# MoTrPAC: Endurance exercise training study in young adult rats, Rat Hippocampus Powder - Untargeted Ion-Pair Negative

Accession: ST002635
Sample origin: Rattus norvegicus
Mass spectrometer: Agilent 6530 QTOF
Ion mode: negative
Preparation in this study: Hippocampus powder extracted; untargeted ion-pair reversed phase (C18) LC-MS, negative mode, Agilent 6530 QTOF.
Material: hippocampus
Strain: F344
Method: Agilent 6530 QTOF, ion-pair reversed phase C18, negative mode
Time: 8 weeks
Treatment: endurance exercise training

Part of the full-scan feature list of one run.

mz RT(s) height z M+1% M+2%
826.726 894 1.2e3 - - -
787.554 894 1.1e3 - - -
467.273 894 1.1e3 - - -
570.243 895 3.2e3 - - -
957.360 895 2.4e3 1 63 -
1119.038 895 2.2e3 - - -
1042.329 895 2.1e3 1 44 -
994.280 895 2.0e3 1 55 43
594.258 895 1.4e3 - - -
981.948 895 1.4e3 - - -
471.969 895 1.2e3 - - -
1127.301 895 1.2e3 - - -
367.190 895 1.1e3 - - -
668.577 895 1.1e3 - - -
996.667 895 1.0e3 - - -
872.387 896 3.7e3 1 52 23
949.096 896 3.5e3 1 31 -
1091.530 896 3.2e3 1 53 32
691.208 896 3.1e3 - - -
1071.465 896 2.9e3 1 64 -
557.246 896 2.8e3 - - -
892.450 896 2.7e3 1 63 -
1034.065 896 2.4e3 1 33 -
1176.501 896 2.1e3 1 67 -
1156.436 896 1.8e3 1 68 -
773.207 896 1.3e3 - - -
977.419 896 1.3e3 - - -
656.782 896 1.2e3 - - -
689.237 896 1.2e3 - - -
645.259 896 1.1e3 - - -
714.245 897 4.0e3 1 37 -
708.297 897 3.1e3 1 40 -
552.234 897 2.5e3 1 50 -
297.131 897 2.0e3 - - -
884.187 897 2.0e3 - - -
969.157 897 1.7e3 1 49 -
303.210 897 1.7e3 - - -
799.216 897 1.7e3 1 56 -
1132.438 897 1.7e3 - - -
130.935 897 1.6e3 - - -
